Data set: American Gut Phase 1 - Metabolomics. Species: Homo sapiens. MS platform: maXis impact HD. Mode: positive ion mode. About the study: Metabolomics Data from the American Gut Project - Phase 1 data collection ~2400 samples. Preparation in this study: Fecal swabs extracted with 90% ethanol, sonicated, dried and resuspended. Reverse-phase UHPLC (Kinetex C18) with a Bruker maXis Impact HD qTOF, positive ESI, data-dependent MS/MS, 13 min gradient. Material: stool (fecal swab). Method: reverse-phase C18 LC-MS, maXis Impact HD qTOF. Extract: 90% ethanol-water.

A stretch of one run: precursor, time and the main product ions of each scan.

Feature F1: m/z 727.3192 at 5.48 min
DOMINANT (> 25 %)	727.3194, 725.3345
INTERMEDIATE (5–25 %)	225.1617, 371.1632, 607.2820, 667.2845, 665.3065, 724.4926, 183.1130, 592.2387, 415.2831, 146.0961, 666.3163, 133.0836, 395.0809, 427.2172, 668.2788, 246.9121, 657.3976, 684.4096, 141.0684, 165.0875, 667.2392, 666.3516, 285.1852, 529.3081, 568.3057, 722.3391

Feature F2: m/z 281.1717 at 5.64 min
DOMINANT (> 25 %)	281.1741
INTERMEDIATE (5–25 %)	221.1266, 207.2075, 95.0869, 119.0796, 192.0857, 263.2390, 151.1061, 195.1302, 121.1013
MINOR (≤ 5 %)	168.0272

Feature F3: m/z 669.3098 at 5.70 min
DOMINANT (> 25 %)	669.3135, 667.3295, 609.2916
INTERMEDIATE (5–25 %)	547.2916, 608.3100, 610.2908, 227.1766, 611.3057, 129.0660, 489.2558, 548.2949, 429.2457, 607.3228, 487.2596, 607.2886, 549.2706, 133.0888, 666.3069, 560.3026, 119.0837, 225.1655, 199.1263, 228.1863, 608.3495
MINOR (≤ 5 %)	160.1221, 89.0592, 183.1110, 211.1459

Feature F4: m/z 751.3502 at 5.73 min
DOMINANT (> 25 %)	751.3484, 691.3340
INTERMEDIATE (5–25 %)	692.3260, 178.1295, 511.2671, 631.3080, 243.1055, 573.2965, 694.3554, 218.0325, 279.2146, 687.7489, 714.9663, 538.7822, 513.2825, 749.4598, 391.2307, 222.1347, 385.1902, 279.8360, 232.1183, 650.4634, 731.3798, 225.1582, 451.2357, 631.4396, 145.0948, 170.1923

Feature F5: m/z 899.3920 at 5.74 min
DOMINANT (> 25 %)	899.3954, 897.4111
INTERMEDIATE (5–25 %)	895.4149, 837.3850, 159.1131, 476.2432, 839.3799, 566.0494, 87.0415, 223.1362, 313.2888, 660.7031, 860.5262, 779.3399, 872.8169, 165.1257, 396.2624, 825.5711, 163.0692, 545.1659, 820.6033, 659.3080, 840.3911, 144.8922, 635.4086, 765.7252, 841.4242, 187.1188

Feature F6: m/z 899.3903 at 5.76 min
DOMINANT (> 25 %)	899.3935, 897.4069
INTERMEDIATE (5–25 %)	820.5987, 839.3565, 825.5626, 896.4082, 585.3527, 354.2319, 724.9550, 779.3326, 395.1868, 425.2673, 189.1220, 814.2479, 837.3882, 872.4702, 557.2757, 488.9251, 854.9520, 143.0835, 181.0892, 285.1841, 569.2082, 718.3654, 133.0860, 791.7192, 121.0989, 385.1547

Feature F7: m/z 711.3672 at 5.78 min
DOMINANT (> 25 %)	371.1620, 385.1710
INTERMEDIATE (5–25 %)	372.1681, 709.3439, 711.3644, 373.1550, 89.0594, 133.0824, 166.0862, 386.1787, 221.1343, 387.1703, 349.1731, 214.1262, 491.7870, 560.3008, 471.2621, 231.1671, 454.2904, 109.0751, 102.0651, 266.1568, 311.7271, 705.7177, 538.2961, 638.3811, 144.0773, 197.0952

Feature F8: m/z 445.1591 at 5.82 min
DOMINANT (> 25 %)	445.1608, 403.1167, 404.1144, 375.0817
INTERMEDIATE (5–25 %)	203.1820, 227.0947, 271.0852, 212.0676, 437.1893, 383.1514, 419.1693, 367.2758, 155.0850, 226.0861, 168.0787, 182.0976, 235.1996, 329.0922, 429.2566, 210.0928, 254.0779, 383.0797, 249.7257, 122.0995, 286.2175, 299.0663, 402.2536, 443.2287

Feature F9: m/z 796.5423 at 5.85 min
DOMINANT (> 25 %)	796.5471
INTERMEDIATE (5–25 %)	165.0876, 794.0233, 447.3863, 684.3945
MINOR (≤ 5 %)	793.5423, 737.3781, 736.3456, 731.3255, 790.0913, 794.4998, 177.1207, 624.3526, 775.3298, 239.1797, 515.3481, 324.8678, 732.3934, 787.4719, 472.2498, 793.3823, 103.0386, 299.2588, 564.9673, 115.0729, 545.4952, 794.9692, 133.0826

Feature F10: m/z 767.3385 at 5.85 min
DOMINANT (> 25 %)	767.3469
INTERMEDIATE (5–25 %)	647.3196, 707.3228, 325.2136, 171.1165, 177.1133, 467.2512, 131.0679, 183.1175, 648.3019, 349.2015, 728.8891, 419.1853, 144.0796, 243.1497, 708.3199, 508.5246, 80.0517, 573.7256, 689.5480, 297.2398, 387.1759, 118.0900, 189.1235
MINOR (≤ 5 %)	407.2248, 231.0578, 529.2841, 756.4303

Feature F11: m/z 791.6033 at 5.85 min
DOMINANT (> 25 %)	791.5945, 773.5551, 175.1302, 117.0928, 693.4702, 788.7432, 233.1699, 124.9998, 411.2849, 731.3453, 353.1915, 641.3674, 695.5320, 257.7856, 609.3443, 675.4608, 654.1920, 556.9849, 146.0923, 559.8443, 673.4767, 774.5459, 437.9071, 685.4008
INTERMEDIATE (5–25 %)	99.0760, 119.0809, 371.1781, 395.9201

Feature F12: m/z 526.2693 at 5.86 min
DOMINANT (> 25 %)	526.2698, 465.2457, 405.2234, 523.2885, 524.2889, 345.2040
INTERMEDIATE (5–25 %)	203.1790, 466.2490, 463.2715, 411.1616, 95.0805, 406.2317, 263.1996, 119.0831, 147.1174, 404.2480, 89.0575, 121.0999, 227.1301
MINOR (≤ 5 %)	346.2001, 133.0836, 398.6873, 135.1147, 145.1002, 464.2645, 371.2223, 403.2437, 484.2703
